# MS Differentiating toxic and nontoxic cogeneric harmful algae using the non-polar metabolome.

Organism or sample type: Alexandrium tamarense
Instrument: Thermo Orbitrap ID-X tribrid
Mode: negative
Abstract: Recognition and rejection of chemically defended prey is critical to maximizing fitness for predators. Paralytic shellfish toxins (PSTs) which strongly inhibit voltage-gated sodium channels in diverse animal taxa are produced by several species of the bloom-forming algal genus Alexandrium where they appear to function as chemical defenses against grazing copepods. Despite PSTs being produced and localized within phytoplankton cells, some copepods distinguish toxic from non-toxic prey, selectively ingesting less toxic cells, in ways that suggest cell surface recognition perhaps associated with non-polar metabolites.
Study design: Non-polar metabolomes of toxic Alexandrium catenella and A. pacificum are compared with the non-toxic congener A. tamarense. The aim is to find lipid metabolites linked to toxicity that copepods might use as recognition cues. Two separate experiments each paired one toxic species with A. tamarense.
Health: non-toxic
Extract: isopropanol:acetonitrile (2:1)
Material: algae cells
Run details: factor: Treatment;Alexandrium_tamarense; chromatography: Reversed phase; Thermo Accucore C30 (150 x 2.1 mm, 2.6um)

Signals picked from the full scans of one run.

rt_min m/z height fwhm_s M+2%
1.10 987.523 3.4e5 14 -
1.11 807.490 8.2e4 11 -
1.12 657.280 9.0e4 8 -
1.12 194.989 8.3e4 22 -
1.13 309.207 2.3e5 10 -
1.13 700.161 1.6e5 13 -
1.13 468.971 1.1e5 6 -
1.13 574.038 8.1e4 9 -
1.14 423.152 1.1e5 9 -
1.15 512.961 2.8e5 8 -
1.15 781.287 1.5e5 9 -
1.15 529.258 1.3e5 6 -
1.15 239.129 9.1e4 8 -
1.15 291.161 8.4e4 18 -
1.15 629.152 7.7e4 12 -
1.15 174.956 2.5e5 39 -
1.15 1081.718 1.1e5 12 -
1.16 719.340 4.4e5 6 -
1.16 1127.724 2.7e5 10 -
1.16 309.153 1.6e5 11 -
1.16 267.114 1.0e5 6 -
1.17 441.192 1.1e5 13 -
1.17 1069.699 7.8e4 11 -
1.18 555.169 8.9e4 13 -
1.19 421.155 3.2e5 9 -
1.19 545.163 1.1e5 9 -
1.19 480.831 1.1e5 9 -
1.19 303.160 1.1e5 11 -
1.19 387.177 8.4e4 6 -
1.20 671.328 1.7e5 9 -
1.21 478.833 1.2e5 7 -
1.21 709.302 1.0e5 9 -
1.21 831.312 9.2e4 10 -
1.22 707.305 2.9e5 9 -
1.22 785.321 2.2e5 9 -
1.23 590.250 1.5e5 7 -
1.23 552.319 1.4e5 10 -
1.23 313.239 1.0e5 12 -
1.23 263.166 1.0e5 9 -
1.23 345.183 9.3e4 12 -
1.23 672.332 8.2e4 2 -
1.23 523.165 8.2e4 10 -
1.24 699.158 3.2e5 13 -
1.25 710.324 3.2e5 9 -
1.25 723.375 2.5e5 23 -
1.25 399.158 1.4e5 9 39
1.25 787.325 1.4e5 10 -
1.25 359.222 1.4e5 13 -
1.25 708.309 1.2e5 8 -
1.25 849.307 1.1e5 10 -
1.25 673.331 7.9e4 2 -
1.26 477.175 1.9e5 9 -
1.26 1391.686 1.1e5 4 -
1.26 339.217 9.6e4 12 -
1.26 363.181 8.3e4 13 -
1.27 711.318 2.6e5 8 -
1.27 249.150 1.3e5 8 -
1.27 837.352 9.7e4 10 -
1.27 213.015 9.0e4 4 -
1.28 724.378 1.2e5 24 -
1.28 518.968 1.2e5 6 -
1.28 736.340 1.2e5 9 -
1.28 199.805 1.1e5 3 -
1.28 311.223 1.1e5 8 -
1.28 509.332 8.2e4 10 -
1.28 799.376 8.4e4 6 -
1.28 365.197 7.8e4 10 -
1.29 733.146 1.2e5 12 -
1.29 776.267 8.8e4 8 -
1.29 759.216 8.0e4 15 -
1.30 173.435 9.6e4 9 -
1.31 939.500 1.0e5 6 -
1.31 821.321 9.2e4 26 -
1.32 833.328 3.8e5 8 -
1.32 971.505 1.8e5 7 -
1.32 855.312 9.1e4 7 -
1.33 1114.712 4.2e5 8 -
1.33 1393.701 2.7e5 7 27
1.33 712.321 9.0e4 8 -
1.33 1347.695 8.7e4 8 -
1.35 450.240 2.0e5 11 -
1.35 367.191 1.6e5 6 -
1.35 775.431 1.3e5 4 -
1.35 543.283 1.3e5 8 -
1.35 1069.700 9.4e4 6 -
1.36 1229.633 1.9e5 4 -
1.36 554.333 1.8e5 9 -
1.36 1014.457 8.7e4 6 -
1.36 293.140 8.2e4 9 -
1.37 807.436 3.1e5 4 21
1.37 671.263 1.5e5 5 -
1.37 623.256 1.4e5 8 -
1.37 899.477 1.2e5 5 -
1.37 667.168 1.2e5 11 -
1.37 239.068 1.1e5 10 -
1.38 889.448 1.3e5 9 -
1.38 492.319 7.8e4 6 -
1.38 610.286 7.8e4 8 -
1.39 1013.454 1.7e5 7 -
1.39 667.264 1.4e5 8 -
1.39 895.416 8.8e4 14 -
1.40 373.202 2.2e5 11 -
1.40 817.387 8.6e4 12 -
1.40 547.260 8.4e4 8 -
1.40 536.345 2.1e5 9 -
1.40 573.274 1.7e5 8 -
1.40 589.143 1.1e5 11 -
1.40 1055.536 9.2e4 8 -
1.40 355.191 7.9e4 9 -
1.41 493.227 1.1e5 6 -
1.41 463.271 9.8e4 12 -
1.41 212.911 7.5e4 12 -
1.42 1127.724 3.4e5 5 27
1.42 548.254 1.9e5 9 -
1.42 1016.617 1.3e5 6 -
1.42 652.297 1.1e5 7 -
1.42 1019.559 9.5e4 7 -
1.42 253.093 7.7e4 10 -
1.43 1065.565 4.6e5 7 23
1.43 645.343 3.0e5 10 -
1.43 670.117 1.7e5 3 -
1.43 1081.718 1.2e5 6 36
1.43 829.387 1.2e5 8 -
1.43 197.808 1.0e5 2 -
1.43 627.211 1.0e5 7 -
1.43 819.457 9.1e4 5 -
1.43 273.187 8.8e4 7 -
1.43 413.182 8.3e4 9 -
1.43 313.175 7.8e4 7 -
1.44 325.238 8.8e4 11 -
1.44 685.239 8.7e4 7 -
1.45 439.190 1.1e5 9 -
1.45 891.439 7.9e4 23 -
1.45 835.467 7.8e4 8 -
1.46 291.197 2.8e5 7 -
1.46 365.269 1.3e5 8 -
1.46 279.164 9.5e4 9 -
1.46 636.218 8.6e4 8 -
1.47 1067.580 2.0e5 3 -
1.47 558.327 1.2e5 8 -
1.47 200.859 1.1e5 11 -
1.47 475.167 9.5e4 8 -
1.47 323.168 8.9e4 11 -
1.48 275.202 1.6e5 12 -
1.48 1037.497 9.8e4 16 -
1.48 857.418 9.7e4 10 -
1.48 683.163 9.5e4 12 -
1.48 638.254 8.1e4 5 -
1.49 574.286 2.7e5 8 -
1.49 635.214 1.9e5 7 -
1.49 395.259 8.0e4 11 -
1.50 548.273 3.1e5 7 27
1.50 1069.596 1.4e5 7 -
1.50 671.163 1.1e5 8 -
1.50 477.323 1.1e5 9 -
1.50 592.264 8.4e4 9 -
1.50 589.174 7.9e4 8 -
1.51 313.165 3.9e5 9 -
1.51 725.379 8.3e4 4 -
1.52 560.304 1.5e5 8 -
1.52 721.365 1.4e5 7 -
1.52 580.349 3.2e5 8 -
1.52 549.266 3.0e5 8 -
1.52 551.195 9.5e4 5 -
1.52 1070.599 9.0e4 6 -
1.52 312.168 8.2e4 8 -
1.53 772.504 2.2e5 6 -
1.53 1026.483 1.3e5 10 -
1.53 653.318 9.1e4 10 -
1.54 511.292 3.7e5 8 -
1.54 543.186 1.6e5 6 -
1.54 534.223 9.2e4 5 -
1.54 653.382 8.1e4 4 -
1.54 475.198 7.9e4 9 -
1.55 671.349 3.6e5 8 -
1.55 556.349 2.8e5 8 -
1.55 747.281 2.1e5 10 -
1.55 1055.045 1.7e5 5 55
1.55 751.406 1.5e5 28 -
1.55 490.243 1.3e5 7 -
1.55 1053.047 1.1e5 5 -
1.55 547.746 1.1e5 7 -
1.55 536.233 9.0e4 6 -
1.55 669.279 9.0e4 7 -
1.55 837.483 8.5e4 8 -
1.56 1018.633 3.8e5 6 21
1.56 422.255 2.1e5 6 -
1.56 633.303 1.9e5 10 -
1.56 612.302 8.9e4 6 -
1.56 517.206 7.8e4 6 -
1.57 701.291 1.2e5 6 -
1.57 383.280 1.2e5 8 -
1.57 405.228 1.2e5 8 -
1.57 401.254 8.7e4 6 -
1.57 560.343 8.4e4 6 -
1.57 250.995 7.7e4 24 -
1.58 967.669 2.7e5 4 22
1.58 941.661 2.6e5 5 -
1.58 933.434 1.9e5 8 -
1.58 1065.667 1.7e5 6 38
